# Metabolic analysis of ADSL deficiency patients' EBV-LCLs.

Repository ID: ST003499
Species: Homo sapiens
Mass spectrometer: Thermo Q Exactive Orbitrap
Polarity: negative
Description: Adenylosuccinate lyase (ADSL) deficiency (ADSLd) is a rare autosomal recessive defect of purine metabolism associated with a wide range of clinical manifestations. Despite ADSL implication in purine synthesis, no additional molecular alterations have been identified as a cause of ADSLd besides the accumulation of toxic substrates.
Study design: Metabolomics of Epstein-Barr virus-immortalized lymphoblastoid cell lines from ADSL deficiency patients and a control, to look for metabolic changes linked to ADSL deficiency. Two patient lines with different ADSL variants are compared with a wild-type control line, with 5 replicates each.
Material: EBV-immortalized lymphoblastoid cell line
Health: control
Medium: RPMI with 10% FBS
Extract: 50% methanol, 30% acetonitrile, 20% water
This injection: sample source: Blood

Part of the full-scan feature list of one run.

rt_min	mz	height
10.83	196.098	7.8e4
10.83	115.051	7.0e4
10.83	253.145	5.5e4
10.85	245.971	4.5e5
10.85	243.087	1.1e5
10.85	152.072	7.4e4
10.85	233.067	7.2e4
10.85	231.051	6.8e4
10.85	167.071	6.0e4
10.85	216.830	5.6e4
10.85	216.088	5.4e4
10.87	320.011	6.1e5
10.87	125.900	2.5e5
10.87	236.031	1.6e5
10.87	238.109	1.4e5
10.87	388.014	1.1e5
10.87	684.086	1.0e5
10.87	102.020	9.3e4
10.87	205.072	9.1e4
10.87	245.103	9.1e4
10.87	261.029	8.0e4
10.87	116.960	6.9e4
10.87	271.082	5.9e4
10.87	219.088	5.6e4
10.89	273.992	1.7e5
10.89	225.099	1.5e5
10.89	213.078	1.4e5
10.89	397.989	1.2e5
10.89	193.018	1.1e5
10.89	155.108	8.4e4
10.89	139.976	8.0e4
10.89	313.985	7.7e4
10.89	140.978	6.3e4
10.89	125.061	5.6e4
10.89	207.087	5.1e4
10.89	193.087	5.0e4
10.91	175.061	4.5e5
10.91	85.030	3.6e5
10.91	154.947	3.3e5
10.91	173.957	2.7e5
10.91	232.925	2.6e5
10.91	162.960	2.1e5
10.91	174.955	1.6e5
10.91	154.062	1.4e5
10.91	124.040	1.3e5
10.91	278.001	1.2e5
10.91	228.932	1.2e5
10.91	254.882	1.1e5
10.91	172.142	8.4e4
10.91	264.161	7.8e4
10.91	307.115	7.8e4
10.91	188.939	7.0e4
10.91	197.082	6.4e4
10.91	269.103	6.2e4
10.91	368.038	5.1e4
10.93	301.066	2.3e5
10.93	235.954	2.1e5
10.93	122.968	1.2e5
10.93	118.051	1.2e5
10.93	252.884	1.2e5
10.93	323.047	1.1e5
10.93	350.041	9.2e4
10.93	227.093	8.2e4
10.93	313.932	5.9e4
10.96	132.024	3.3e5
10.96	195.906	2.6e5
10.96	272.883	1.7e5
10.96	126.905	1.4e5
10.96	219.164	1.2e5
10.96	94.030	1.1e5
10.96	299.969	9.2e4
10.96	124.002	8.6e4
10.96	192.911	8.2e4
10.96	137.024	7.8e4
10.96	117.929	7.3e4
10.96	217.008	6.7e4
10.96	307.167	5.0e4
10.98	305.996	3.1e5
10.98	259.977	1.8e5
10.98	331.014	1.8e5
10.98	78.959	1.2e5
10.98	219.186	1.1e5
10.98	227.129	5.7e4
10.98	213.041	5.6e4
11.00	194.005	4.2e5
11.00	309.032	3.5e5
11.00	132.044	2.5e5
11.00	187.988	1.6e5
11.00	442.069	1.6e5
11.00	461.097	1.1e5
11.00	483.078	1.0e5
11.00	464.052	9.2e4
11.00	241.072	7.0e4
11.00	371.066	6.8e4
11.00	766.108	6.3e4
11.00	187.025	6.0e4
11.00	169.986	5.6e4
11.00	219.141	5.5e4
11.00	172.010	5.3e4
11.02	231.956	1.1e5
